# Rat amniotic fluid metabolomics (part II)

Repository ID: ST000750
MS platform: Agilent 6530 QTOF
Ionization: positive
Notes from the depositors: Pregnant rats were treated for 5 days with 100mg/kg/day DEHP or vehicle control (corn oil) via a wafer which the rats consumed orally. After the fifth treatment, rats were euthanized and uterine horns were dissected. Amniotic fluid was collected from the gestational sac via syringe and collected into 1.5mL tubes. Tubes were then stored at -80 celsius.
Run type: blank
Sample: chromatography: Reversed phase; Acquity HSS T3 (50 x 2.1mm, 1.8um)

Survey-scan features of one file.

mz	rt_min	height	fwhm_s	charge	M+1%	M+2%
468.338	22.74	5.9e3	4	-	-	-
706.465	22.74	5.4e3	5	1	55	-
650.441	22.74	4.9e3	6	-	-	-
455.347	22.74	4.5e3	4	-	-	-
413.323	22.75	1.3e4	3	-	-	-
369.298	22.75	9.6e3	3	1	31	-
366.196	22.75	8.3e3	4	-	-	-
680.452	22.75	4.5e3	5	-	-	-
853.566	22.75	4.2e3	3	-	-	-
445.329	22.76	2.1e4	8	1	33	-
577.395	22.76	1.8e4	5	-	-	-
677.477	22.76	8.5e3	3	-	-	-
721.502	22.76	7.5e3	3	-	-	-
502.375	22.76	5.9e3	2	-	-	-
765.531	22.76	5.6e3	3	1	60	-
809.554	22.76	4.4e3	3	-	-	-
308.197	22.76	3.3e3	3	-	-	-
141.960	22.76	1.1e4	6	-	-	-
590.433	22.76	7.6e3	6	-	-	-
182.978	22.76	3.7e3	4	-	-	-
145.954	22.77	1.7e4	5	-	-	-
242.211	22.77	1.4e4	3	-	-	-
250.178	22.77	1.4e4	3	-	-	-
544.402	22.77	1.2e4	3	-	-	-
465.375	22.77	1.0e4	5	-	-	-
101.964	22.77	6.4e3	5	-	-	-
362.300	22.77	5.6e3	3	-	-	-
424.343	22.77	4.8e3	3	-	-	-
213.639	22.77	4.4e3	5	-	-	-
369.211	22.78	2.3e4	3	1	26	-
331.263	22.78	1.8e4	3	-	-	-
99.969	22.78	1.6e4	5	-	-	-
252.642	22.78	1.5e4	3	-	-	-
423.346	22.78	1.4e4	3	-	-	-
140.995	22.78	1.3e4	5	-	-	-
597.367	22.78	9.8e3	2	1	47	-
387.185	22.78	9.0e3	3	-	-	-
664.457	22.78	7.9e3	4	1	52	34
273.667	22.78	7.2e3	4	-	-	-
185.108	22.78	6.7e3	3	-	-	-
167.012	22.79	1.1e4	6	-	-	-
585.414	22.79	7.8e3	6	-	-	-
116.986	22.79	7.2e3	6	-	-	-
142.991	22.79	5.9e3	5	-	-	-
129.979	22.79	4.2e3	5	-	-	-
694.466	22.80	9.3e3	4	1	51	-
288.673	22.80	5.1e3	3	-	-	-
289.193	22.81	2.5e4	5	2	42	-
223.170	22.81	1.5e4	6	-	-	-
530.359	22.81	1.8e4	6	-	-	-
464.371	22.81	1.6e4	4	-	-	-
558.389	22.81	1.2e4	6	-	-	-
595.365	22.81	1.1e4	6	-	-	-
716.451	22.81	1.1e4	4	1	53	-
718.464	22.81	8.3e3	10	-	-	-
599.382	22.81	7.3e3	3	1	51	-
576.418	22.81	6.7e3	5	-	-	-
350.302	22.81	5.9e3	2	-	-	-
712.456	22.81	5.8e3	4	-	-	-
462.333	22.81	5.2e3	3	-	-	-
931.635	22.81	4.9e3	5	1	59	-
833.600	22.81	4.6e3	3	-	-	-
558.900	22.81	4.0e3	3	-	-	-
169.116	22.81	4.0e3	5	-	-	-
620.465	22.81	3.7e3	3	-	-	-
585.411	22.82	1.9e4	10	1	40	-
583.397	22.82	1.7e4	5	1	42	-
629.435	22.82	1.4e4	14	-	-	-
379.224	22.82	1.3e4	4	-	-	-
601.438	22.82	1.0e4	3	1	42	62
575.424	22.82	9.3e3	2	-	-	-
845.606	22.82	8.7e3	4	-	-	-
299.257	22.82	8.5e3	5	-	-	-
752.456	22.82	6.6e3	3	1	50	-
555.384	22.82	6.4e3	9	-	-	-
433.333	22.82	6.3e3	5	-	-	-
399.218	22.82	6.2e3	4	-	-	-
497.347	22.82	5.6e3	7	1	51	-
479.347	22.82	5.5e3	4	1	40	-
355.208	22.82	5.2e3	4	-	-	-
662.444	22.82	4.9e3	4	-	-	-
855.563	22.82	4.6e3	11	-	-	-
671.474	22.82	4.5e3	3	-	-	-
417.329	22.82	4.0e3	8	-	-	-
730.471	22.82	3.9e3	4	-	-	-
582.394	22.82	3.7e3	5	-	-	-
340.215	22.82	3.7e3	4	-	-	-
689.490	22.82	3.6e3	11	-	-	-
834.557	22.82	3.6e3	7	1	58	-
455.336	22.82	3.4e3	6	-	-	-
345.210	22.83	2.0e4	4	1	23	-
301.212	22.83	2.0e4	3	1	19	-
457.330	22.83	1.6e4	7	1	33	-
341.200	22.83	1.5e4	4	1	22	-
573.417	22.83	1.3e4	5	-	-	-
307.265	22.83	9.3e3	3	-	-	-
605.427	22.83	8.9e3	5	1	48	-
501.379	22.83	8.9e3	3	-	-	-
468.350	22.83	8.6e3	3	-	-	-
649.448	22.83	8.4e3	6	1	54	-
